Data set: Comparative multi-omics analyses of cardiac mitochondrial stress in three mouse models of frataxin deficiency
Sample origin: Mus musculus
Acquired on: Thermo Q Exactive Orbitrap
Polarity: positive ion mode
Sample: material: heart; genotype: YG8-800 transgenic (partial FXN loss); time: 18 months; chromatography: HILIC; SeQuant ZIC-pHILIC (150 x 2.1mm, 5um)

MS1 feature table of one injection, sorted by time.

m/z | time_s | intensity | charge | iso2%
429.024 | 901 | 3.8e4 | - | -
407.042 | 901 | 3.6e4 | - | -
334.974 | 901 | 3.6e4 | - | -
374.990 | 901 | 3.1e4 | - | -
405.199 | 901 | 3.0e4 | - | -
210.061 | 902 | 7.6e4 | - | -
431.000 | 902 | 3.9e4 | - | -
322.992 | 903 | 1.2e5 | - | -
487.212 | 903 | 1.0e5 | 1 | -
261.120 | 903 | 6.5e4 | - | -
234.077 | 904 | 4.4e5 | 1 | 5
250.050 | 904 | 3.8e4 | - | -
356.956 | 907 | 3.2e4 | - | -
306.075 | 908 | 1.7e5 | 1 | -
88.050 | 911 | 3.1e4 | - | -
325.160 | 912 | 2.3e5 | 1 | -
174.123 | 912 | 1.7e5 | - | -
262.128 | 912 | 6.8e4 | - | -
328.057 | 914 | 3.5e4 | - | -
347.141 | 914 | 3.3e4 | - | -
559.157 | 914 | 3.3e4 | - | -
509.090 | 915 | 5.3e4 | - | -
159.610 | 916 | 2.6e5 | 2 | -
361.121 | 916 | 4.0e4 | - | -
130.081 | 916 | 3.7e4 | - | -
156.077 | 917 | 2.1e5 | 1 | -
147.106 | 917 | 1.7e5 | - | -
487.108 | 917 | 7.0e4 | - | -
212.105 | 917 | 3.9e4 | - | -
147.106 | 919 | 2.5e5 | - | -
291.112 | 919 | 6.9e4 | - | -
423.182 | 919 | 5.2e4 | - | -
212.086 | 919 | 4.7e4 | - | -
150.055 | 919 | 4.5e4 | - | -
387.029 | 919 | 3.1e4 | - | -
147.107 | 920 | 2.6e5 | - | -
293.218 | 920 | 1.6e5 | - | -
289.053 | 920 | 7.3e4 | - | -
413.163 | 920 | 5.4e4 | - | -
267.071 | 920 | 5.0e4 | - | -
303.202 | 920 | 4.4e4 | - | -
513.129 | 920 | 4.2e4 | - | -
147.101 | 920 | 3.9e4 | - | -
147.128 | 920 | 3.6e4 | - | -
363.046 | 920 | 3.5e4 | - | -
249.102 | 920 | 3.5e4 | - | -
365.035 | 920 | 3.2e4 | - | -
347.228 | 920 | 3.2e4 | - | -
158.154 | 921 | 5.2e5 | - | -
169.094 | 921 | 4.3e5 | 1 | -
340.189 | 921 | 7.6e4 | - | -
329.068 | 921 | 4.2e4 | - | -
399.144 | 921 | 4.1e4 | - | -
415.152 | 921 | 3.1e4 | - | -
128.070 | 923 | 5.0e5 | 1 | -
129.102 | 923 | 4.3e5 | 1 | -
84.081 | 923 | 4.2e5 | 1 | -
148.110 | 923 | 2.9e5 | 1 | -
191.076 | 923 | 2.7e5 | 1 | -
102.091 | 923 | 2.2e5 | - | -
446.083 | 923 | 1.1e5 | 1 | -
327.079 | 923 | 9.7e4 | - | -
132.072 | 923 | 4.9e4 | - | -
570.207 | 923 | 4.3e4 | - | -
632.168 | 923 | 3.7e4 | - | -
156.138 | 923 | 3.0e4 | - | -
101.107 | 923 | 2.9e4 | - | -
610.185 | 924 | 1.4e5 | 1 | -
360.195 | 924 | 7.6e4 | - | -
112.075 | 924 | 5.8e4 | - | -
307.160 | 924 | 5.6e4 | - | -
132.071 | 924 | 4.8e4 | - | -
270.148 | 924 | 4.3e4 | - | -
161.071 | 924 | 3.6e4 | - | -
343.164 | 924 | 3.3e4 | - | -
164.070 | 924 | 3.0e4 | - | -
147.117 | 925 | 1.6e5 | - | -
486.062 | 925 | 1.6e5 | 1 | -
74.071 | 925 | 8.8e4 | - | -
168.123 | 925 | 6.5e4 | - | -
143.081 | 925 | 6.4e4 | - | -
117.102 | 926 | 8.3e4 | - | -
99.091 | 928 | 2.1e5 | - | -
508.044 | 928 | 2.9e4 | - | -
100.075 | 930 | 2.0e5 | - | -
466.112 | 933 | 1.0e5 | 1 | -
74.096 | 942 | 3.2e5 | 1 | -
358.029 | 945 | 7.1e4 | - | -
180.074 | 945 | 3.0e4 | - | -
341.002 | 946 | 1.4e5 | - | -
317.059 | 946 | 1.1e5 | - | -
179.090 | 946 | 5.5e4 | - | -
239.128 | 946 | 4.2e4 | - | -
393.041 | 946 | 3.9e4 | - | -
172.169 | 946 | 3.4e4 | - | -
386.206 | 947 | 3.8e5 | 1 | 3
295.077 | 947 | 1.7e5 | - | -
151.096 | 947 | 1.4e5 | - | -
349.230 | 947 | 7.2e4 | - | -
122.096 | 947 | 5.3e4 | - | -
188.175 | 947 | 3.1e4 | - | -
371.212 | 949 | 5.6e4 | - | -
511.011 | 949 | 3.0e4 | - | -
175.125 | 950 | 2.0e5 | - | -
175.108 | 950 | 1.1e5 | - | -
70.065 | 950 | 9.1e4 | - | -
175.131 | 950 | 7.4e4 | - | -
157.108 | 950 | 4.0e4 | - | -
319.118 | 950 | 3.3e4 | - | -
219.082 | 951 | 1.8e5 | - | -
173.103 | 951 | 1.7e5 | - | -
355.085 | 952 | 8.7e4 | - | -
128.101 | 952 | 6.2e4 | - | -
177.119 | 952 | 3.8e4 | - | -
129.113 | 954 | 1.2e5 | - | -
174.087 | 954 | 4.1e4 | - | -
119.060 | 955 | 2.9e4 | - | -
598.067 | 958 | 1.2e5 | 1 | -
405.009 | 958 | 3.7e4 | - | -
422.035 | 958 | 3.4e4 | - | -
145.108 | 959 | 1.4e5 | - | -
146.092 | 959 | 6.3e4 | - | -
603.023 | 959 | 4.0e4 | - | -
128.082 | 962 | 5.3e4 | - | -
189.134 | 967 | 4.1e5 | 1 | -
134.071 | 975 | 4.8e4 | - | -
331.944 | 982 | 4.0e4 | - | -
346.981 | 982 | 3.8e4 | - | -
240.925 | 984 | 3.4e4 | - | -
275.978 | 988 | 7.7e4 | - | -
260.171 | 988 | 4.6e4 | - | -
432.887 | 994 | 4.2e4 | - | -
261.120 | 995 | 6.3e4 | - | -
92.070 | 995 | 3.7e4 | - | -
377.925 | 997 | 3.3e4 | - | -
220.925 | 999 | 4.7e4 | - | -
100.112 | 1006 | 7.4e4 | - | -
116.082 | 1006 | 4.9e4 | - | -
110.060 | 1007 | 5.1e4 | - | -
454.869 | 1017 | 7.5e4 | - | -
456.857 | 1017 | 3.6e4 | - | -
139.086 | 1018 | 4.6e4 | - | -
183.974 | 1021 | 1.0e5 | - | -
262.906 | 1022 | 8.4e4 | - | -
90.091 | 1029 | 1.3e5 | - | -
105.042 | 1030 | 2.6e5 | 1 | -
142.948 | 1031 | 3.2e5 | - | -
164.930 | 1033 | 3.1e5 | - | -
153.066 | 1039 | 4.5e4 | - | -
186.912 | 1049 | 4.9e4 | - | -
204.922 | 1049 | 4.7e4 | - | -
284.888 | 1049 | 3.4e4 | - | -
351.937 | 1050 | 6.8e4 | - | -
144.927 | 1058 | 4.7e4 | - | -
185.050 | 1061 | 4.9e4 | - | -
187.037 | 1062 | 4.5e4 | - | -
452.880 | 1065 | 5.0e4 | - | -
144.592 | 1065 | 3.9e4 | - | -
476.851 | 1066 | 5.2e4 | - | -
228.064 | 1066 | 5.2e4 | - | -
153.066 | 1066 | 3.4e4 | - | -
226.904 | 1066 | 3.0e4 | - | -
168.946 | 1069 | 8.3e4 | - | -
146.165 | 1069 | 4.2e4 | - | -
234.917 | 1069 | 3.7e4 | - | -
143.039 | 1069 | 3.2e4 | - | -
440.886 | 1069 | 3.1e4 | - | -
298.944 | 1070 | 1.2e5 | - | -
293.988 | 1070 | 5.0e4 | - | -
307.018 | 1070 | 4.5e4 | - | -
227.060 | 1072 | 4.9e5 | - | -
88.076 | 1072 | 1.3e5 | - | -
262.977 | 1072 | 3.0e4 | - | -
393.297 | 1073 | 7.4e4 | 1 | -
198.001 | 1073 | 6.8e4 | - | -
186.995 | 1073 | 4.7e4 | - | -
405.199 | 1073 | 4.2e4 | 1 | -
375.937 | 1073 | 4.1e4 | - | -
88.112 | 1073 | 3.9e4 | - | -
233.078 | 1073 | 3.2e4 | - | -
222.000 | 1074 | 8.0e4 | - | -
240.011 | 1074 | 7.1e4 | - | -
339.970 | 1074 | 6.0e4 | - | -
169.097 | 1074 | 3.1e4 | - | -
235.080 | 1074 | 3.0e4 | - | -
203.060 | 1077 | 1.9e5 | - | -
374.903 | 1077 | 1.1e5 | - | -
296.926 | 1077 | 4.7e4 | - | -
245.071 | 1077 | 4.5e4 | - | -
418.891 | 1077 | 4.3e4 | - | -
338.936 | 1077 | 4.2e4 | - | -
315.970 | 1077 | 3.4e4 | - | -
204.044 | 1079 | 1.2e5 | - | -
162.034 | 1079 | 1.2e5 | - | -
96.044 | 1079 | 9.7e4 | - | -
264.011 | 1079 | 5.7e4 | - | -
109.076 | 1079 | 4.8e4 | - | -
146.019 | 1079 | 3.1e4 | - | -
216.011 | 1079 | 3.0e4 | - | -
130.050 | 1081 | 3.3e5 | - | -
